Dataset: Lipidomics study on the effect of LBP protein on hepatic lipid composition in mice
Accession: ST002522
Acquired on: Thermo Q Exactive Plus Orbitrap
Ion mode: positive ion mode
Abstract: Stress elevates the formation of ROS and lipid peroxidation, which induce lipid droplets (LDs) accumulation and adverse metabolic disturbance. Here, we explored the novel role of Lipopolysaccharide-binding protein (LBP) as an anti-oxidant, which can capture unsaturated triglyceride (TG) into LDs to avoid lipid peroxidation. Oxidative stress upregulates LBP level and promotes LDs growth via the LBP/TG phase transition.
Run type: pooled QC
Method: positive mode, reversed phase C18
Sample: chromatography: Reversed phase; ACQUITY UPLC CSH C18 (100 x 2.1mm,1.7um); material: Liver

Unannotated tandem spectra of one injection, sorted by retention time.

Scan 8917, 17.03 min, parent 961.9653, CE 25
102.129 ... 999
103.132 ... 100

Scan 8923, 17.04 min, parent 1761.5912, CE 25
81.071 ... 29
83.086 ... 28
95.086 ... 41
97.102 ... 24
109.102 ... 26
121.102 ... 22
135.117 ... 27
247.243 ... 21
265.253 ... 75
339.291 ... 23
577.521 ... 400
578.524 ... 31
603.536 ... 999
604.540 ... 80

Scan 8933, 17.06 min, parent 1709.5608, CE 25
81.070 ... 27
83.085 ... 27
95.086 ... 40
97.102 ... 20
109.102 ... 27
239.238 ... 34
265.253 ... 53
551.505 ... 186
577.521 ... 999
578.524 ... 90
603.536 ... 328
604.540 ... 31

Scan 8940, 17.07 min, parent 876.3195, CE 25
191.238 ... 260
228.154 ... 276
283.949 ... 387
577.522 ... 999

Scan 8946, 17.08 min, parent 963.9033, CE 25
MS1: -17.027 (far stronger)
102.129 ... 999
103.132 ... 285
104.135 ... 22
264.269 ... 21

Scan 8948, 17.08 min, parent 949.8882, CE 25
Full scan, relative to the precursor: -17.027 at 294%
88.113 ... 999
89.116 ... 232

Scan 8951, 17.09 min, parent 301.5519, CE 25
82.031 ... 615
110.919 ... 999
114.153 ... 653
141.932 ... 766

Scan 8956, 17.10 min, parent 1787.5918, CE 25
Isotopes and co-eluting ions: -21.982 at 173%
81.071 ... 51
83.087 ... 39
95.086 ... 59
97.102 ... 34
109.102 ... 42
121.102 ... 35
123.118 ... 24
135.117 ... 35
247.243 ... 23
265.253 ... 82
339.290 ... 31
575.506 ... 66
577.521 ... 258
601.522 ... 223
603.537 ... 999
605.553 ... 106
629.553 ... 311
631.569 ... 131

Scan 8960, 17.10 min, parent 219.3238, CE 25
126.202 ... 995
189.115 ... 999

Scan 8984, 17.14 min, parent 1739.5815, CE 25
81.071 ... 87
83.086 ... 75
95.086 ... 114
97.102 ... 59
109.102 ... 81
239.238 ... 53
265.253 ... 87
575.505 ... 136
576.509 ... 191
577.520 ... 781
578.524 ... 999
579.529 ... 611
580.536 ... 234
581.542 ... 72
603.536 ... 502
604.540 ... 739
605.544 ... 460
606.550 ... 159

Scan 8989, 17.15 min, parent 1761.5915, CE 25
81.071 ... 72
83.086 ... 49
95.086 ... 90
97.102 ... 46
109.102 ... 59
123.118 ... 37
135.117 ... 39
265.253 ... 80
339.291 ... 45
575.506 ... 181
577.521 ... 774
578.524 ... 65
579.537 ... 101
601.521 ... 238
603.537 ... 999
604.540 ... 88
605.553 ... 256
629.553 ... 224

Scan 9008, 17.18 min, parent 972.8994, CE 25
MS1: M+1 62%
88.113 ... 999

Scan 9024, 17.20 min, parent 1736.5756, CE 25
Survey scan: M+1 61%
81.071 ... 59
83.086 ... 50
95.086 ... 85
109.102 ... 55
265.253 ... 79
339.290 ... 47
551.505 ... 298
575.505 ... 70
577.521 ... 999
578.525 ... 104
579.536 ... 70
601.522 ... 77
603.537 ... 636
604.542 ... 67
605.553 ... 146
627.538 ... 97
629.553 ... 219
655.569 ... 93

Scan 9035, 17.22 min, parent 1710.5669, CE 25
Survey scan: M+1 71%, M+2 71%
81.071 ... 61
83.087 ... 51
95.086 ... 78
97.102 ... 43
109.102 ... 59
239.238 ... 55
265.254 ... 80
551.505 ... 548
552.508 ... 71
575.506 ... 77
577.521 ... 999
578.525 ... 145
579.536 ... 55
601.522 ... 81
603.537 ... 781
604.541 ... 113
605.553 ... 80
629.553 ... 94

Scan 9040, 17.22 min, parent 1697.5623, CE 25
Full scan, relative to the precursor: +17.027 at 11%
81.071 ... 57
83.086 ... 61
95.086 ... 85
97.102 ... 47
109.102 ... 60
239.238 ... 66
265.254 ... 75
551.505 ... 999
552.509 ... 147
565.521 ... 66
577.521 ... 454
578.525 ... 72
591.537 ... 960
592.541 ... 146
603.537 ... 383
604.541 ... 64
617.553 ... 251
618.557 ... 45

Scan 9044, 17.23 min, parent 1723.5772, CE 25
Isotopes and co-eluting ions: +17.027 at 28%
81.071 ... 61
83.086 ... 55
95.086 ... 82
109.102 ... 57
239.096 ... 72
265.253 ... 82
299.063 ... 58
551.506 ... 422
565.521 ... 110
577.521 ... 999
578.525 ... 132
589.521 ... 60
591.537 ... 585
592.541 ... 82
603.537 ... 506
604.541 ... 64
617.553 ... 360
619.568 ... 56

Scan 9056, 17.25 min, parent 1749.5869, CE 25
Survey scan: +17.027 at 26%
81.071 ... 96
95.086 ... 102
97.102 ... 62
109.102 ... 70
265.253 ... 108
575.506 ... 264
576.510 ... 111
577.521 ... 999
578.525 ... 115
589.523 ... 67
591.538 ... 654
592.541 ... 82
601.522 ... 191
602.526 ... 101
603.537 ... 834
604.541 ... 81
605.553 ... 76
617.553 ... 251

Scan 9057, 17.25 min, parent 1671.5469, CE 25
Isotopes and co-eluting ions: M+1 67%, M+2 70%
81.071 ... 34
83.087 ... 31
85.102 ... 21
95.086 ... 44
97.102 ... 24
109.102 ... 30
239.238 ... 57
265.254 ... 26
551.505 ... 999
552.508 ... 23
563.504 ... 64
565.521 ... 362
577.522 ... 439
579.536 ... 52
591.537 ... 485
605.549 ... 23

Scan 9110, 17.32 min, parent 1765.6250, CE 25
81.071 ... 56
83.086 ... 54
95.086 ... 83
97.102 ... 51
109.102 ... 59
123.118 ... 32
239.238 ... 38
265.254 ... 77
551.505 ... 38
577.521 ... 762
578.525 ... 100
579.537 ... 296
603.537 ... 212
604.540 ... 37
605.553 ... 999
606.556 ... 117
631.568 ... 384
632.572 ... 50

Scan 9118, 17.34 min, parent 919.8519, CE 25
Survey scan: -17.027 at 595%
81.071 ... 754
88.113 ... 999
95.087 ... 632
110.922 ... 593
144.873 ... 659
182.230 ... 513
219.830 ... 579
223.878 ... 469
300.738 ... 523
344.906 ... 624
462.066 ... 521
619.558 ... 907
620.566 ... 847
895.037 ... 556

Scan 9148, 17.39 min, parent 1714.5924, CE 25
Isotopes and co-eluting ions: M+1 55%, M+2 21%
81.070 ... 37
83.085 ... 34
85.101 ... 28
95.086 ... 57
97.102 ... 34
109.102 ... 43
123.118 ... 26
239.238 ... 53
265.254 ... 29
267.269 ... 23
551.505 ... 358
552.508 ... 31
577.521 ... 465
578.525 ... 55
579.536 ... 999
580.540 ... 78
605.552 ... 481
606.557 ... 41

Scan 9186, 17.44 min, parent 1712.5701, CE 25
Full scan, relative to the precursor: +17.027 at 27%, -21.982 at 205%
81.071 ... 50
83.087 ... 41
95.086 ... 74
97.102 ... 37
109.102 ... 49
239.238 ... 57
265.254 ... 61
551.506 ... 312
552.509 ... 53
575.505 ... 65
576.510 ... 49
577.521 ... 999
578.525 ... 168
579.537 ... 567
580.540 ... 95
603.537 ... 514
604.540 ... 81
605.552 ... 47

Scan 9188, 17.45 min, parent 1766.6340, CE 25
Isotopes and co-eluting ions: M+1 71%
81.071 ... 163
95.086 ... 210
109.102 ... 144
265.254 ... 160
551.505 ... 275
577.521 ... 736
578.525 ... 328
579.536 ... 862
601.522 ... 155
603.537 ... 705
604.541 ... 301
605.552 ... 999
606.557 ... 265
607.566 ... 166
629.553 ... 210
631.569 ... 821
632.572 ... 168
633.583 ... 210

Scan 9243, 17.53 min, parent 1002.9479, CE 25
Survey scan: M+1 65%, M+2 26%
88.113 ... 999
102.129 ... 38

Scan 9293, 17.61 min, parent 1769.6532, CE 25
81.071 ... 51
83.086 ... 45
85.102 ... 41
95.086 ... 80
97.102 ... 53
109.102 ... 56
239.238 ... 40
265.254 ... 39
267.269 ... 38
577.521 ... 507
578.525 ... 42
579.537 ... 861
580.540 ... 64
605.553 ... 318
607.568 ... 999
608.572 ... 72
633.584 ... 507
634.588 ... 43

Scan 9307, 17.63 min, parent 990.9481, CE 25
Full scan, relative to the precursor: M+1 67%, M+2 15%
85.102 ... 25
88.113 ... 56
102.129 ... 999

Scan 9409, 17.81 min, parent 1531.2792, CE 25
81.071 ... 217
83.086 ... 149
95.086 ... 267
97.102 ... 157
109.102 ... 417
125.097 ... 106
173.118 ... 134
227.129 ... 150
239.238 ... 115
265.253 ... 99
313.275 ... 95
467.375 ... 549
483.370 ... 191
491.376 ... 140
493.391 ... 408
509.386 ... 312
577.521 ... 999
578.525 ... 185

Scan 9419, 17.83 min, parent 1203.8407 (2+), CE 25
91.058 ... 177
167.056 ... 295
221.085 ... 129
223.065 ... 163
225.044 ... 345
239.096 ... 741
285.011 ... 151
295.104 ... 126
299.063 ... 790
300.064 ... 154
355.071 ... 999
356.072 ... 250
359.030 ... 442
360.030 ... 116
371.102 ... 118
415.038 ... 112
429.091 ... 376
430.091 ... 124

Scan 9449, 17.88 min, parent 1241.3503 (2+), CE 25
91.058 ... 195
167.056 ... 324
221.085 ... 133
223.064 ... 167
225.044 ... 365
239.096 ... 758
240.097 ... 140
285.011 ... 176
299.063 ... 816
300.063 ... 194
355.071 ... 999
356.072 ... 318
357.069 ... 141
359.030 ... 470
360.030 ... 145
371.102 ... 121
429.091 ... 364
430.091 ... 141

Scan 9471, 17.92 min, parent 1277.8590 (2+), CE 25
91.058 ... 180
167.056 ... 297
221.085 ... 157
223.064 ... 145
225.044 ... 380
239.096 ... 741
240.096 ... 106
285.011 ... 159
295.104 ... 135
299.063 ... 793
300.063 ... 150
355.071 ... 999
356.072 ... 246
359.030 ... 471
360.030 ... 112
371.103 ... 130
429.091 ... 387
430.092 ... 122

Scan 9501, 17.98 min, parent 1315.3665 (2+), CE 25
91.058 ... 191
167.056 ... 325
221.085 ... 169
223.064 ... 139
225.044 ... 363
239.096 ... 759
240.097 ... 142
285.011 ... 159
295.104 ... 141
299.063 ... 758
300.064 ... 188
355.071 ... 999
356.072 ... 301
357.069 ... 129
359.030 ... 451
360.030 ... 126
429.091 ... 371
430.091 ... 144

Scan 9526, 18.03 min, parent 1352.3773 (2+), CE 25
91.058 ... 174
167.056 ... 303
221.085 ... 186
223.064 ... 137
225.044 ... 370
239.096 ... 756
240.097 ... 141
285.011 ... 148
295.104 ... 151
299.063 ... 753
300.064 ... 185
355.071 ... 999
356.072 ... 291
357.069 ... 128
359.030 ... 469
371.103 ... 128
429.091 ... 404
430.091 ... 137

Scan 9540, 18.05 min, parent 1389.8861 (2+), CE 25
91.058 ... 201
167.056 ... 359
221.085 ... 159
223.064 ... 129
225.044 ... 426
239.096 ... 872
240.097 ... 181
285.011 ... 177
295.104 ... 155
299.063 ... 847
300.063 ... 216
355.071 ... 999
356.072 ... 341
357.069 ... 187
359.030 ... 478
360.030 ... 147
429.090 ... 384
430.091 ... 160

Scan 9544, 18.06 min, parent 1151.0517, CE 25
102.129 ... 999

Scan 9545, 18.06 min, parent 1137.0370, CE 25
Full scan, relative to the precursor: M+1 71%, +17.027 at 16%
88.113 ... 999

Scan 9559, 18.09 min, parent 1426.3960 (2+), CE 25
91.058 ... 177
167.056 ... 328
221.085 ... 165
225.044 ... 388
239.096 ... 818
240.097 ... 135
285.010 ... 155
295.104 ... 156
299.063 ... 789
300.063 ... 164
355.071 ... 999
356.072 ... 272
357.069 ... 116
359.030 ... 455
360.030 ... 117
415.038 ... 116
429.090 ... 396
430.091 ... 133

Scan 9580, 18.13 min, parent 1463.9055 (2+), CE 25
91.058 ... 196
167.056 ... 357
221.085 ... 182
225.044 ... 421
239.096 ... 887
240.096 ... 161
285.011 ... 166
295.104 ... 159
299.063 ... 850
300.063 ... 204
355.071 ... 999
356.072 ... 330
357.069 ... 153
359.029 ... 471
360.030 ... 149
415.038 ... 120
429.090 ... 390
430.091 ... 160

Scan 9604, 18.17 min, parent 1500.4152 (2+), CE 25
91.058 ... 180
167.056 ... 339
221.085 ... 183
225.044 ... 410
239.096 ... 833
240.096 ... 141
285.011 ... 169
295.104 ... 160
299.063 ... 834
300.063 ... 167
355.071 ... 999
356.072 ... 272
359.030 ... 478
360.031 ... 117
371.102 ... 113
415.039 ... 125
429.090 ... 409
430.091 ... 136

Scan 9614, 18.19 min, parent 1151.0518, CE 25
88.113 ... 41
102.129 ... 999

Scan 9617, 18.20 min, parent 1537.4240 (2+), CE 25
91.058 ... 169
149.046 ... 107
167.056 ... 332
221.085 ... 201
225.044 ... 399
239.096 ... 846
240.097 ... 130
285.011 ... 158
295.104 ... 181
299.063 ... 760
300.063 ... 162
355.071 ... 999
356.072 ... 244
359.030 ... 459
360.030 ... 108
415.038 ... 117
429.090 ... 399
430.091 ... 130

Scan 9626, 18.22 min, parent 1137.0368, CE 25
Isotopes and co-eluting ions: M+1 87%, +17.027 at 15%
88.113 ... 999
102.129 ... 55

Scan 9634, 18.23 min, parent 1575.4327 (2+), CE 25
91.058 ... 219
167.056 ... 421
221.085 ... 179
225.044 ... 451
239.096 ... 980
240.097 ... 213
285.010 ... 166
295.104 ... 181
299.063 ... 888
300.063 ... 242
355.071 ... 999
356.072 ... 359
357.069 ... 207
359.029 ... 481
360.030 ... 160
415.038 ... 120
429.090 ... 385
430.091 ... 176

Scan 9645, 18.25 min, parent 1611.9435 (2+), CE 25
91.058 ... 201
167.056 ... 384
221.085 ... 181
225.044 ... 448
239.096 ... 951
240.096 ... 178
285.011 ... 176
295.104 ... 188
299.063 ... 863
300.063 ... 205
355.071 ... 999
356.072 ... 310
357.069 ... 148
359.029 ... 492
360.030 ... 139
415.038 ... 125
429.090 ... 403
430.091 ... 145

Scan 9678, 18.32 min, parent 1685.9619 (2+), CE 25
91.058 ... 192
167.056 ... 375
221.085 ... 216
225.044 ... 480
239.096 ... 970
240.097 ... 164
285.011 ... 175
295.104 ... 192
299.063 ... 861
300.063 ... 183
355.071 ... 999
356.072 ... 285
357.069 ... 128
359.029 ... 500
360.030 ... 128
415.038 ... 121
429.090 ... 419
430.091 ... 149

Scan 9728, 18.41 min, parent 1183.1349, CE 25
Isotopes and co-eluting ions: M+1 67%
102.129 ... 999

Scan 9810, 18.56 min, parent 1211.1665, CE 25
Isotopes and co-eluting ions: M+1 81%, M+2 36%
85.102 ... 26
102.129 ... 999

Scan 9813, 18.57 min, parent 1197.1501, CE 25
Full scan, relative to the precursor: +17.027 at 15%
88.113 ... 999

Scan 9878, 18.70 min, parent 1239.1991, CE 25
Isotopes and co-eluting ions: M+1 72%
85.102 ... 24
102.129 ... 999

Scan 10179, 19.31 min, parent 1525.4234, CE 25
79.055 ... 153
81.071 ... 999
93.071 ... 286
95.086 ... 833
107.086 ... 414
109.102 ... 658
119.086 ... 205
121.102 ... 552
123.118 ... 426
133.102 ... 176
135.117 ... 409
137.133 ... 188
147.117 ... 209
149.133 ... 489
161.133 ... 209
163.149 ... 296
177.165 ... 164
189.164 ... 187

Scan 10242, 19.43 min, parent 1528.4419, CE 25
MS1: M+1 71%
79.055 ... 161
81.071 ... 999
93.071 ... 254
95.086 ... 778
107.086 ... 397
109.102 ... 616
119.086 ... 201
121.102 ... 493
123.118 ... 372
135.118 ... 362
137.133 ... 167
147.118 ... 187
149.133 ... 458
161.133 ... 199
163.149 ... 263
175.149 ... 155
177.165 ... 163
189.165 ... 167

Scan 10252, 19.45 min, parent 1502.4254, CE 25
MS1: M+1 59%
79.055 ... 153
81.071 ... 999
93.071 ... 283
95.086 ... 828
107.086 ... 370
109.102 ... 679
119.086 ... 202
121.102 ... 497
123.118 ... 412
135.118 ... 360
137.133 ... 178
147.118 ... 199
149.133 ... 485
161.133 ... 232
163.149 ... 289
175.149 ... 157
177.165 ... 172
189.165 ... 183

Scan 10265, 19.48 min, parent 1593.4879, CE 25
81.071 ... 999
93.071 ... 275
95.086 ... 765
105.071 ... 174
107.086 ... 370
109.102 ... 654
119.086 ... 212
121.102 ... 524
123.118 ... 389
133.102 ... 170
135.118 ... 349
137.133 ... 176
147.118 ... 214
149.133 ... 465
161.133 ... 225
163.149 ... 258
177.165 ... 175
189.164 ... 182

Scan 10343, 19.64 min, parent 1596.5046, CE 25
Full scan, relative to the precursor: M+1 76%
81.071 ... 999
93.071 ... 248
95.086 ... 815
105.071 ... 149
107.086 ... 380
109.102 ... 628
119.086 ... 185
121.102 ... 477
123.118 ... 373
133.102 ... 161
135.118 ... 367
137.133 ... 186
147.117 ... 213
149.133 ... 512
161.133 ... 203
163.149 ... 290
177.165 ... 164
189.165 ... 172

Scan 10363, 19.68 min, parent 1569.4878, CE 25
79.055 ... 158
81.071 ... 999
93.071 ... 251
95.086 ... 774
107.086 ... 356
109.102 ... 647
119.086 ... 198
121.102 ... 465
123.118 ... 389
133.102 ... 153
135.118 ... 357
137.133 ... 170
147.118 ... 179
149.133 ... 456
161.133 ... 221
163.149 ... 267
177.165 ... 150
189.165 ... 157

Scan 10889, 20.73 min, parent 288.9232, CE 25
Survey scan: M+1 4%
90.978 ... 999
220.936 ... 496

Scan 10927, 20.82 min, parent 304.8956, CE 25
90.978 ... 999
106.951 ... 25
236.908 ... 63

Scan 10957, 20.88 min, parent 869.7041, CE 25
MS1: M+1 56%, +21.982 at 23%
86.097 ... 49
95.086 ... 54
133.087 ... 56
184.074 ... 175
595.302 ... 44
707.101 ... 58
767.537 ... 59
869.716 ... 999

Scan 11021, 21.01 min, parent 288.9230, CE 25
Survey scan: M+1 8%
90.977 ... 999
220.935 ... 490

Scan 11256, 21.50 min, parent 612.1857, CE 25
91.058 ... 147
167.057 ... 121
239.096 ... 219
241.092 ... 98
285.011 ... 182
287.007 ... 151
299.062 ... 209
301.060 ... 155
313.275 ... 261
314.278 ... 90
339.291 ... 161
355.072 ... 529
356.073 ... 314
357.069 ... 999
375.081 ... 101
417.036 ... 79
576.511 ... 157
577.518 ... 300

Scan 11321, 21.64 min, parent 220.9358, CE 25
81.071 ... 32
90.978 ... 999
95.087 ... 24
97.009 ... 25
147.119 ... 24
161.133 ... 20
175.113 ... 31
203.180 ... 25

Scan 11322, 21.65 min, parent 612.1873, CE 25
91.058 ... 209
167.056 ... 156
239.096 ... 238
241.094 ... 147
285.010 ... 183
286.012 ... 91
287.008 ... 150
299.062 ... 273
300.062 ... 114
301.062 ... 158
313.275 ... 273
339.290 ... 180
355.072 ... 645
356.070 ... 322
357.069 ... 999
375.080 ... 102
576.508 ... 160
577.527 ... 255

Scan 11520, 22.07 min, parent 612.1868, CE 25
91.058 ... 135
167.057 ... 164
239.096 ... 239
240.098 ... 141
241.094 ... 202
285.011 ... 210
287.011 ... 152
299.064 ... 213
301.062 ... 256
313.275 ... 350
339.291 ... 212
355.072 ... 544
356.073 ... 409
357.070 ... 999
375.080 ... 126
420.997 ... 119
576.507 ... 157
577.519 ... 297

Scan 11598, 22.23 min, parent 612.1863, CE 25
91.058 ... 170
167.055 ... 104
239.096 ... 353
240.096 ... 123
241.094 ... 142
285.010 ... 202
287.009 ... 125
299.063 ... 191
300.062 ... 84
301.061 ... 181
313.273 ... 251
339.290 ... 207
355.071 ... 596
356.070 ... 386
357.070 ... 999
420.995 ... 131
576.505 ... 169
577.520 ... 281

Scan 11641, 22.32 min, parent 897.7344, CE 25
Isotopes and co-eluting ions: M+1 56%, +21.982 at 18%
79.011 ... 106
83.888 ... 88
110.871 ... 104
110.930 ... 114
405.214 ... 99
470.376 ... 97
576.509 ... 234
600.507 ... 134
897.744 ... 999

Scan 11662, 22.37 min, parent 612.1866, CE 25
91.058 ... 166
167.056 ... 107
239.095 ... 233
241.094 ... 183
285.011 ... 179
287.010 ... 107
299.062 ... 161
301.060 ... 109
313.275 ... 199
314.277 ... 89
339.290 ... 173
355.070 ... 519
356.072 ... 270
357.070 ... 999
417.036 ... 134
420.996 ... 95
576.502 ... 137
577.522 ... 243

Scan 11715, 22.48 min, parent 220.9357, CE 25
90.978 ... 999
97.009 ... 23
119.086 ... 26
133.102 ... 21
179.904 ... 21
203.144 ... 26
203.181 ... 21

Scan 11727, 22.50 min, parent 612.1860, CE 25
91.058 ... 159
167.056 ... 119
228.008 ... 97
239.095 ... 258
240.095 ... 113
285.009 ... 116
287.008 ... 155
299.062 ... 186
301.061 ... 167
313.275 ... 259
339.290 ... 177
355.071 ... 504
356.069 ... 339
357.069 ... 999
417.036 ... 88
420.998 ... 128
576.506 ... 113
577.518 ... 194

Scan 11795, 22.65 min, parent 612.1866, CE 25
91.058 ... 149
95.087 ... 99
167.056 ... 127
239.096 ... 270
241.095 ... 182
285.012 ... 162
287.009 ... 112
299.063 ... 253
300.064 ... 94
301.060 ... 166
313.273 ... 272
339.289 ... 161
355.072 ... 546
356.071 ... 359
357.069 ... 999
373.084 ... 95
576.510 ... 162
577.526 ... 281

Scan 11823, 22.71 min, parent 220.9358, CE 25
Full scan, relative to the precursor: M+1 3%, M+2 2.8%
90.978 ... 999
93.070 ... 22
109.102 ... 20
168.994 ... 22
175.113 ... 24
179.904 ... 20
203.108 ... 20
203.180 ... 28

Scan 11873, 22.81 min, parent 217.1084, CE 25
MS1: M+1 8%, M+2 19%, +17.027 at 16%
80.948 ... 75
83.050 ... 53
97.065 ... 62
111.045 ... 271
119.086 ... 67
125.060 ... 68
129.055 ... 111
133.102 ... 62
135.117 ... 55
143.071 ... 349
147.117 ... 54
153.091 ... 49
155.071 ... 561
161.082 ... 69
161.133 ... 80
173.082 ... 528
199.097 ... 77
217.107 ... 999

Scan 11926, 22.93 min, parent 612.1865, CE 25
91.058 ... 126
167.056 ... 145
229.240 ... 102
239.096 ... 280
241.093 ... 72
285.011 ... 143
287.009 ... 157
299.064 ... 196
301.061 ... 175
313.275 ... 164
339.291 ... 134
355.072 ... 498
356.073 ... 322
357.070 ... 999
417.037 ... 77
420.995 ... 122
576.509 ... 114
577.522 ... 177

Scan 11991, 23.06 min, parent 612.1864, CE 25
91.058 ... 188
167.055 ... 215
239.096 ... 345
241.094 ... 117
285.010 ... 219
286.011 ... 102
287.008 ... 120
299.062 ... 219
301.062 ... 185
313.276 ... 264
339.291 ... 193
355.072 ... 659
356.070 ... 417
357.069 ... 999
375.082 ... 155
420.994 ... 116
576.505 ... 158
577.518 ... 302

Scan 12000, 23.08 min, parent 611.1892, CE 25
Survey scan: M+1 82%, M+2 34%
91.058 ... 127
167.056 ... 131
239.096 ... 286
240.096 ... 161
285.010 ... 195
286.011 ... 112
299.062 ... 172
300.064 ... 192
313.274 ... 140
337.275 ... 133
355.071 ... 510
356.072 ... 999
373.085 ... 76
374.082 ... 70
416.038 ... 71
419.999 ... 107
575.512 ... 158
611.185 ... 58

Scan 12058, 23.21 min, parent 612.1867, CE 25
91.058 ... 196
167.056 ... 121
239.097 ... 260
241.092 ... 121
285.011 ... 180
287.009 ... 138
299.063 ... 186
300.065 ... 96
301.060 ... 136
313.275 ... 241
339.290 ... 177
355.071 ... 545
356.070 ... 401
357.069 ... 999
375.082 ... 125
417.035 ... 106
420.996 ... 134
577.521 ... 135
